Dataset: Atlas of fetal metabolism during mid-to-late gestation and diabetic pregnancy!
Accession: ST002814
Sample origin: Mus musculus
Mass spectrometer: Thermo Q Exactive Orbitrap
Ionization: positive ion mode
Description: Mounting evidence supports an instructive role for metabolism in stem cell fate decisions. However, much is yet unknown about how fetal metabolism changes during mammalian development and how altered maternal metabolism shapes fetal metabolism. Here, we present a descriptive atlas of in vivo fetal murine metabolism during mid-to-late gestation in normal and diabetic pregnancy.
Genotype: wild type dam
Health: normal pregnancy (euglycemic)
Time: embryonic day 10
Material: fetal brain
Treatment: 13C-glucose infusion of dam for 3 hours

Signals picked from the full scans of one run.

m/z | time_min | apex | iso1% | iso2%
505.0115 | 10.67 | 7.0e4 | - | -
506.9576 | 10.67 | 6.7e4 | 30 | 21
523.9708 | 10.67 | 5.5e4 | 35 | 24
507.0181 | 10.67 | 4.4e4 | 36 | -
444.0306 | 10.67 | 4.4e4 | 22 | 20
506.0148 | 10.67 | 3.8e4 | - | -
250.0377 | 10.67 | 2.6e4 | - | -
564.9971 | 10.67 | 2.2e4 | 31 | -
604.9187 | 10.67 | 1.9e4 | - | -
550.9811 | 10.67 | 1.7e4 | 53 | -
487.9846 | 10.67 | 1.7e4 | 51 | -
509.9685 | 10.67 | 1.4e4 | - | -
489.9912 | 10.67 | 1.3e4 | - | -
524.9544 | 10.67 | 1.3e4 | - | -
526.9802 | 10.67 | 1.2e4 | - | -
552.9875 | 10.67 | 1.2e4 | - | -
254.1608 | 10.67 | 1.1e4 | - | -
511.9749 | 10.67 | 1.1e4 | - | -
541.9811 | 10.67 | 9.5e3 | - | -
215.0158 | 10.74 | 7.5e4 | 18 | 21
210.0609 | 10.74 | 6.9e4 | - | -
164.1280 | 10.74 | 2.9e4 | - | -
506.9424 | 10.74 | 2.4e4 | 47 | -
257.1683 | 10.74 | 1.4e4 | - | -
563.9481 | 10.74 | 1.3e4 | - | -
238.0919 | 10.74 | 1.3e4 | - | -
528.9413 | 10.74 | 1.2e4 | - | -
626.9030 | 10.74 | 1.2e4 | - | -
569.9524 | 10.74 | 1.0e4 | - | -
330.2018 | 10.74 | 6.2e3 | - | -
264.0710 | 10.79 | 3.5e4 | - | -
368.0402 | 10.79 | 1.6e4 | - | -
297.0563 | 10.79 | 1.4e4 | - | -
175.1440 | 10.79 | 1.3e4 | - | -
230.9901 | 10.79 | 1.1e4 | - | -
187.1076 | 10.79 | 6.4e3 | - | -
188.9576 | 10.79 | 6.1e3 | - | -
249.1957 | 10.79 | 4.6e3 | - | -
369.2489 | 10.85 | 6.2e4 | 19 | -
185.1284 | 10.85 | 1.5e4 | - | -
156.0249 | 10.85 | 6.3e3 | - | -
212.0145 | 10.91 | 7.9e4 | - | -
133.0913 | 10.91 | 2.9e4 | - | -
212.0720 | 10.91 | 1.6e4 | - | -
341.0027 | 10.91 | 1.3e4 | - | -
133.0755 | 10.91 | 1.2e4 | - | -
213.1217 | 10.91 | 9.8e3 | - | -
347.0227 | 10.91 | 8.0e3 | - | -
156.0555 | 10.91 | 6.5e3 | - | -
344.0127 | 10.91 | 5.6e3 | - | -
133.1150 | 10.97 | 3.9e4 | - | -
116.0375 | 10.97 | 1.2e4 | - | -
603.9353 | 10.97 | 8.7e3 | - | -
487.0008 | 10.97 | 6.1e3 | - | -
177.9573 | 10.97 | 5.7e3 | - | -
175.1076 | 10.97 | 5.1e3 | - | -
483.9910 | 11.03 | 1.1e5 | 18 | 10
155.0789 | 11.03 | 1.0e5 | 10 | -
344.1843 | 11.03 | 5.5e4 | - | -
357.2489 | 11.03 | 5.3e4 | 20 | -
505.9577 | 11.03 | 3.1e4 | - | -
136.1072 | 11.03 | 2.3e4 | - | -
177.0609 | 11.03 | 2.1e4 | - | -
70.0659 | 11.03 | 1.9e4 | - | -
188.1755 | 11.03 | 1.6e4 | - | -
196.0929 | 11.03 | 1.6e4 | - | -
522.9869 | 11.03 | 1.5e4 | - | -
253.0552 | 11.03 | 1.3e4 | - | -
275.0371 | 11.03 | 1.3e4 | - | -
505.9740 | 11.03 | 1.1e4 | - | -
253.0967 | 11.03 | 9.0e3 | - | -
174.1600 | 11.03 | 8.7e3 | - | -
137.1104 | 11.03 | 6.7e3 | - | -
362.9844 | 11.03 | 5.9e3 | - | -
306.0926 | 11.08 | 1.9e5 | 12 | -
133.0806 | 11.08 | 6.9e4 | - | -
328.0744 | 11.08 | 6.3e4 | - | -
133.1373 | 11.08 | 5.6e4 | - | -
133.0558 | 11.08 | 4.7e4 | - | -
133.0919 | 11.08 | 4.0e4 | - | -
163.1075 | 11.08 | 1.7e4 | - | -
133.1175 | 11.08 | 1.7e4 | - | -
177.0868 | 11.08 | 1.4e4 | - | -
546.9862 | 11.08 | 1.4e4 | - | -
116.0571 | 11.08 | 1.4e4 | - | -
195.0590 | 11.08 | 1.2e4 | - | -
527.9400 | 11.08 | 8.3e3 | - | -
237.0118 | 11.08 | 6.1e3 | - | -
216.1592 | 11.08 | 5.8e3 | - | -
342.1694 | 11.08 | 5.6e3 | - | -
200.2008 | 11.08 | 5.3e3 | - | -
379.9149 | 11.14 | 7.3e3 | - | -
117.1388 | 11.14 | 6.4e3 | - | -
118.0821 | 11.14 | 5.3e3 | - | -
306.0748 | 11.20 | 2.3e4 | - | -
424.1012 | 11.20 | 2.1e4 | - | -
372.0344 | 11.20 | 1.1e4 | - | -
204.0071 | 11.20 | 8.7e3 | - | -
183.9746 | 11.20 | 7.8e3 | - | -
262.9065 | 11.26 | 1.5e4 | - | -
280.9834 | 11.26 | 9.7e3 | - | -
190.1315 | 11.26 | 7.4e3 | - | -
281.9382 | 11.26 | 6.0e3 | - | -
203.9699 | 11.26 | 5.9e3 | - | -
142.9480 | 11.32 | 1.2e5 | - | -
243.1574 | 11.32 | 4.3e4 | - | -
372.2154 | 11.32 | 3.9e4 | - | -
242.9989 | 11.32 | 2.5e4 | - | -
161.1067 | 11.32 | 1.8e4 | - | -
205.0041 | 11.32 | 1.2e4 | - | -
256.0586 | 11.32 | 1.1e4 | - | -
322.9648 | 11.32 | 9.5e3 | - | -
303.9203 | 11.32 | 7.8e3 | - | -
312.9996 | 11.32 | 6.5e3 | - | -
218.1497 | 11.32 | 6.2e3 | - | -
178.9860 | 11.32 | 5.4e3 | - | -
142.0517 | 11.32 | 5.4e3 | - | -
462.1452 | 11.32 | 4.6e3 | - | -
164.9299 | 11.37 | 4.0e4 | - | -
157.1698 | 11.37 | 3.8e4 | - | -
183.1101 | 11.37 | 3.1e4 | - | -
220.9249 | 11.37 | 2.6e4 | - | -
144.1018 | 11.37 | 1.7e4 | - | -
162.1256 | 11.37 | 1.4e4 | - | -
300.8909 | 11.37 | 1.2e4 | - | -
281.0867 | 11.37 | 1.2e4 | - | -
180.9038 | 11.37 | 9.3e3 | - | -
205.0924 | 11.37 | 9.2e3 | - | -
188.1392 | 11.37 | 9.2e3 | - | -
180.0617 | 11.37 | 9.0e3 | - | -
242.9067 | 11.37 | 6.7e3 | - | -
116.1072 | 11.37 | 6.4e3 | - | -
144.1382 | 11.37 | 5.4e3 | - | -
188.9575 | 11.37 | 5.1e3 | - | -
201.1233 | 11.37 | 4.8e3 | - | -
161.1501 | 11.44 | 1.7e4 | - | -
192.1593 | 11.44 | 1.3e4 | - | -
297.9159 | 11.44 | 8.5e3 | - | -
198.0070 | 11.44 | 6.4e3 | - | -
154.0861 | 11.44 | 6.0e3 | - | -
223.9862 | 11.44 | 5.2e3 | - | -
598.0670 | 11.49 | 7.7e4 | 39 | 26
212.0635 | 11.49 | 4.6e4 | - | -
603.0232 | 11.49 | 2.6e4 | 30 | -
601.0769 | 11.49 | 1.8e4 | - | -
244.0330 | 11.49 | 1.4e4 | - | -
603.0840 | 11.49 | 1.1e4 | - | -
354.0351 | 11.49 | 1.1e4 | - | -
609.0435 | 11.49 | 1.1e4 | - | -
156.9905 | 11.49 | 8.5e3 | - | -
625.0054 | 11.49 | 7.2e3 | - | -
375.9375 | 11.49 | 6.4e3 | - | -
205.1182 | 11.49 | 6.0e3 | - | -
277.9668 | 11.49 | 5.0e3 | - | -
118.0908 | 11.49 | 4.8e3 | - | -
186.9118 | 11.49 | 4.2e3 | - | -
604.0871 | 11.55 | 2.6e4 | - | -
261.1205 | 11.55 | 2.6e4 | - | -
405.0084 | 11.55 | 2.1e4 | - | -
602.0797 | 11.55 | 1.2e4 | - | -
422.0352 | 11.55 | 9.1e3 | - | -
405.1987 | 11.55 | 6.0e3 | - | -
187.1076 | 11.55 | 5.1e3 | - | -
172.1694 | 11.55 | 5.0e3 | - | -
288.2527 | 11.55 | 4.4e3 | - | -
160.1079 | 11.61 | 1.8e4 | - | -
297.9606 | 11.61 | 8.4e3 | - | -
171.1724 | 11.61 | 7.6e3 | - | -
277.0944 | 11.61 | 7.3e3 | - | -
128.0819 | 11.61 | 6.3e3 | - | -
523.9972 | 11.67 | 4.0e4 | 28 | 23
217.9499 | 11.67 | 2.9e4 | - | -
223.9541 | 11.67 | 2.5e4 | - | -
197.0084 | 11.67 | 1.2e4 | - | -
203.9556 | 11.67 | 1.2e4 | - | -
239.9320 | 11.67 | 1.2e4 | - | -
219.9830 | 11.67 | 8.8e3 | - | -
202.9214 | 11.67 | 8.3e3 | - | -
198.0009 | 11.67 | 7.9e3 | - | -
227.1386 | 11.67 | 5.7e3 | - | -
354.0229 | 11.67 | 5.4e3 | - | -
198.9054 | 11.67 | 4.9e3 | - | -
284.1963 | 11.73 | 3.8e4 | 17 | -
122.0064 | 11.73 | 3.0e4 | - | -
201.9725 | 11.73 | 2.8e4 | - | -
128.9536 | 11.73 | 2.6e4 | - | -
120.9724 | 11.73 | 1.9e4 | - | -
186.9439 | 11.73 | 1.4e4 | - | -
144.9273 | 11.73 | 1.3e4 | - | -
222.9204 | 11.73 | 1.2e4 | - | -
563.9764 | 11.73 | 1.0e4 | - | -
274.0566 | 11.73 | 1.0e4 | - | -
291.0681 | 11.73 | 9.7e3 | - | -
562.9929 | 11.73 | 9.1e3 | - | -
168.9458 | 11.73 | 7.6e3 | - | -
143.0484 | 11.73 | 7.4e3 | - | -
190.9571 | 11.73 | 5.7e3 | - | -
274.9935 | 11.73 | 5.2e3 | - | -
273.9595 | 11.73 | 5.1e3 | - | -
209.0689 | 11.79 | 1.4e4 | - | -
